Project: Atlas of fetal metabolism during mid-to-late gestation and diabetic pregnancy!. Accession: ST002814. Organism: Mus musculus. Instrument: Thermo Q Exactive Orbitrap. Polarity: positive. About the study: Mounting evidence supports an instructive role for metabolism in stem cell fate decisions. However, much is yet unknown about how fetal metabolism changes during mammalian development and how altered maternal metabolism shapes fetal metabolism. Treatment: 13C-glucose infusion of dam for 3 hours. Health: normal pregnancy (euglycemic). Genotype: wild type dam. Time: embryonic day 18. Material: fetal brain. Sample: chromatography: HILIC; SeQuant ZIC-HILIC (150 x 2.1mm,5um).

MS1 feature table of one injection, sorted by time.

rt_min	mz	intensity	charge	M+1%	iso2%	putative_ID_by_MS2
8.23	245.1118	3.1e5	1	14	-
8.23	176.0294	2.5e5	-	-	-
8.28	489.1120	4.9e6	1	16	3	Citicoline, C14H26N4O11P2 [M+H]+
8.28	245.0597	6.3e5	-	-	-
8.28	511.0939	2.5e5	-	-	-
8.33	147.0757	1.3e6	-	-	-	Glutamine, C5H10N2O3 [M+H]+
8.33	173.0203	1.2e6	1	12	8
8.33	176.0305	2.2e5	-	-	-
8.39	276.1175	2.5e5	1	27	-
8.44	262.0492	1.9e6	-	-	-
8.44	231.0964	8.2e5	1	12	-
8.44	325.0413	3.1e5	1	12	-
8.44	395.1070	2.2e5	-	-	-
8.49	212.0423	5.8e6	1	5	1
8.49	608.0856	1.7e6	1	23	11
8.49	625.1121	6.5e5	1	23	11
8.49	204.0856	3.6e5	1	10	-
8.49	191.0653	3.0e5	-	-	-
8.49	423.1284	2.5e5	-	-	-
8.49	423.0767	2.4e5	-	-	-
8.54	192.0315	2.2e6	1	15	8
8.59	428.0344	4.2e6	1	12	3
8.59	353.0601	6.2e5	-	-	-
8.59	195.0417	5.4e5	1	4	5
8.65	569.0528	4.6e5	1	15	6
8.65	710.0709	2.2e5	1	19	-
8.70	325.0905	3.5e5	1	8	-
8.75	142.0257	2.7e7	1	0	1
8.75	283.0439	4.5e6	1	4	1	C4H17N2O8P2+
8.75	424.0621	1.6e6	1	7	3
8.75	353.1121	1.1e6	1	9	4
8.75	565.0806	7.2e5	1	9	4
8.75	143.0291	6.0e5	-	-	-
8.75	706.0991	3.6e5	1	12	-
8.80	156.0761	6.7e6	1	7	-	C6H9N3O2 [M+H]+
8.80	164.0075	3.6e5	-	-	-
8.80	142.0068	2.4e5	-	-	-
8.80	110.0711	2.3e5	1	6	-
8.86	276.1539	2.1e5	1	12	-
8.91	223.0735	8.1e5	1	8	5
8.96	338.0744	3.8e5	1	9	-
8.96	268.1012	3.6e5	1	11	-	C9H18NO8+
9.06	308.0893	6.2e6	1	12	4
9.06	148.0597	5.0e5	-	-	-
9.06	324.0572	3.0e5	1	9	-
9.11	203.0516	1.1e7	1	7	1
9.11	198.0963	3.6e6	1	6	1
9.11	244.0779	2.9e6	1	8	1
9.11	171.1120	2.0e6	1	9	1	C8H15N2O2+
9.11	447.0651	1.6e6	1	11	3
9.11	383.1137	1.3e6	1	14	3
9.11	279.0460	4.9e5	-	-	-
9.11	120.0652	4.7e5	1	5	-
9.11	219.0254	4.6e5	1	6	7
9.11	402.0539	2.6e5	1	27	20
9.17	212.0939	2.6e7	1	8	5	C7H18NO4S+
9.17	278.0620	2.7e5	1	25	19
9.22	104.0705	1.6e6	-	-	-	C4H10NO2+
9.22	126.1022	1.4e6	1	7	-	C6H12N3+
9.22	261.0356	6.2e5	1	22	19
9.22	194.0837	5.6e5	-	-	-
9.22	191.0654	4.7e5	1	10	-
9.22	243.0252	3.2e5	1	25	20
9.22	283.0174	2.4e5	1	29	21
9.27	273.0355	2.5e5	-	-	-
9.32	190.1065	2.0e5	-	-	-
9.38	291.1283	5.3e5	-	-	-
9.43	427.0928	4.1e5	1	15	-
9.43	584.0856	3.8e5	1	44	-
9.48	405.0071	2.5e5	1	11	-
9.53	205.1538	7.1e5	1	10	-	C9H21N2O3+
9.59	508.0004	4.5e6	1	13	4
9.59	422.0336	6.3e5	1	12	-
9.59	239.1377	4.3e5	-	-	-	C12H19N2O3+
9.59	525.0267	2.9e5	1	14	-
9.59	709.9312	2.5e5	-	-	-
9.59	364.0631	2.4e5	1	12	-
9.59	327.5946	2.2e5	2	24	-
9.64	570.9959	1.1e6	1	28	16
9.64	529.9677	6.1e5	1	25	15
9.64	710.0743	2.6e5	-	-	-
9.64	621.3157	2.3e5	-	-	-
9.69	278.0620	9.5e5	1	24	17
9.69	243.0728	7.0e5	-	-	-
9.69	261.0356	6.5e5	1	20	15
9.69	242.6407	4.5e5	2	20	-
9.69	225.0147	3.1e5	1	24	17
9.75	375.1124	2.4e5	1	13	-
9.80	175.1433	2.6e6	1	8	-	C8H19N2O2+
9.85	131.1174	2.1e5	1	13	27
9.91	305.0961	2.2e7	1	13	3
9.91	148.0597	1.9e6	1	6	2
9.91	408.1590	1.6e6	1	18	4	C15H26N3O10+
9.91	609.1854	9.6e5	1	26	8
9.91	475.2010	4.7e5	1	23	5
9.91	626.2118	3.8e5	1	30	-
9.91	336.1381	2.9e5	1	15	-
9.91	287.0858	2.6e5	1	14	-
9.96	631.1671	4.1e6	1	27	8	C22H32N4NaO16+
9.96	327.0780	2.5e6	1	12	3	C11H16N2NaO8+
9.96	404.0232	2.7e5	1	10	-
9.96	647.1412	2.4e5	1	27	-
9.96	70.1292	2.2e5	-	-	-
10.01	343.0519	5.3e5	1	14	6
10.01	538.1649	4.2e5	1	21	-
10.07	366.1487	5.0e5	1	16	4
10.12	147.1121	2.3e5	-	-	-
10.17	613.1559	6.9e6	1	26	10
10.17	104.1069	2.3e6	-	-	-	C5H14NO [M]+
10.17	307.0815	1.6e6	2	28	-
10.17	635.1382	5.4e5	1	24	10
10.28	203.1493	2.4e6	1	8	-	C8H19N4O2+
10.33	273.1462	2.6e5	1	9	5
10.33	263.0858	2.6e5	1	12	-
10.39	104.1069	1.6e7	1	0	-	C5H14NO [M]+
10.44	105.1101	8.9e5	1	2	-
10.56	104.1069	1.5e7	1	0	-
10.67	501.9995	5.0e5	1	12	4
10.67	444.0290	3.8e5	1	12	3
10.72	210.0600	4.1e5	-	-	-
10.78	215.0150	8.0e5	-	-	-
10.78	216.0184	3.5e5	-	-	-
10.78	217.0217	3.2e5	-	-	-
11.00	189.1588	5.5e6	1	9	-	C9H21N2O2+
11.00	103.0866	2.3e5	-	-	-
11.06	191.1381	5.9e5	1	8	-
11.17	112.0867	3.0e5	1	6	-
11.23	133.0966	4.8e6	1	0	3
11.23	116.0704	1.2e6	1	7	2	C5H9NO2 [M+H]+
11.23	115.0864	4.3e5	1	7	3
11.23	134.0999	3.8e5	-	-	-
11.63	189.1337	5.3e5	1	8	-	Targinine, C7H16N4O2 [M+H]+
11.69	161.1277	3.3e6	1	8	-	N-Methyllysine, C7H16N2O2 [M+H]+
12.33	169.0939	1.3e6	-	-	-	C6H14N2NaO2+
12.33	191.0757	3.0e5	-	-	-
12.38	358.1985	2.8e6	1	14	4
12.38	293.2165	1.3e6	1	13	-
12.38	147.0920	3.9e5	1	7	-
12.44	147.1120	4.5e7	1	0	-
12.44	148.1153	3.0e6	1	2	-
12.44	130.0857	2.7e6	1	8	1	C6H12NO2+
12.44	490.1627	2.1e5	1	19	-
12.49	147.1309	3.9e5	1	7	-
12.49	148.1091	3.3e5	1	7	-
12.49	147.1060	2.8e5	-	-	-
12.49	191.1016	2.6e5	1	10	-
12.49	147.0944	2.2e5	1	13	-
12.54	322.0750	1.5e7	1	13	3	C11H16NO10+
12.54	468.1799	5.1e6	1	19	4	C17H30N3O12+
12.54	304.0645	5.6e5	1	14	3
12.54	660.1693	3.5e5	1	28	10
12.54	789.2478	2.8e5	1	34	12
12.54	339.1014	2.2e5	1	15	-
12.59	344.0567	1.5e6	1	12	2	C11H15NNaO10+
12.59	665.1249	7.5e5	1	27	8
12.59	360.0306	2.5e5	1	16	9
12.65	246.1799	3.2e6	1	12	1	C11H24N3O3+
12.65	555.1437	2.7e5	1	22	-
12.92	386.2045	4.1e5	1	15	4
12.98	175.1180	3.1e7	1	8	1	Arginine, C6H14N4O2 [M+H]+
13.03	176.1156	4.5e5	1	11	2
13.03	197.0999	4.5e5	1	7	-	Arginine, C6H14N4O2 [M+Na]+
13.03	175.0934	2.2e5	1	8	-
13.03	175.1100	2.1e5	-	-	-
13.30	137.0703	2.7e5	1	8	-
13.59	189.1337	3.4e6	1	7	-	Homoarginine, C7H16N4O2 [M+H]+
13.88	257.9313	2.8e5	-	-	-
18.05	158.1644	3.0e5	1	8	-	C8H20N3+
18.33	234.0758	5.3e5	-	-	-	C7H17NNaO4S+
18.33	274.9086	3.6e5	1	3	-
18.33	318.8982	3.1e5	1	4	2
18.39	128.9529	3.4e6	1	1	1
18.39	168.9451	1.8e6	1	1	1
18.39	234.9165	6.9e5	1	2	1
18.39	296.9163	3.8e5	1	3	-
18.39	106.9714	2.2e5	-	-	-
18.62	144.9267	1.8e6	1	1	8
18.62	184.9190	4.7e5	-	-	-
18.73	94.9296	1.0e6	-	-	-
18.73	200.8928	3.8e5	-	-	-
18.79	78.9559	5.3e5	-	-	-
18.84	176.8744	6.4e6	1	1	25
18.90	160.9005	3.6e6	1	1	15
18.90	216.8666	6.3e5	1	1	21
18.90	260.8561	3.2e5	1	2	22
18.96	94.9296	3.3e6	-	-	-
18.96	250.0495	1.7e6	1	7	8	C7H17KNO4S+
18.96	138.9187	8.2e5	1	1	16
18.96	276.8299	6.6e5	1	2	26
18.96	96.9277	5.3e5	-	-	-
18.96	232.8404	3.6e5	-	-	-
18.96	298.8116	3.4e5	-	-	-
18.96	338.8299	3.4e5	1	5	31
18.96	376.7855	2.6e5	1	5	39
18.96	314.7854	2.4e5	-	-	-
19.82	171.1482	2.9e5	-	-	-
20.06	144.9268	2.4e5	-	-	-
22.81	234.0758	6.8e5	1	7	-
22.87	276.1941	4.7e5	1	18	-	C17H26NO2+
22.87	279.1574	2.6e5	1	18	-
22.92	149.0226	2.2e5	1	9	-
22.97	228.1946	7.4e5	1	13	-	C13H26NO2+
22.97	237.1948	2.4e5	1	15	-
23.03	338.3395	2.2e5	1	23	-	C22H44NO+
23.14	202.1791	5.8e5	1	11	-	4-Hydroxy-1-(2-hydroxyethyl)-2,2,6,6-tetramethylpiperidine, C11H23NO2 [M+H]+
23.14	274.2722	3.5e5	1	17	-
23.20	246.2413	2.3e5	1	14	-	C14H32NO2+
24.76	171.1482	3.4e5	-	-	-
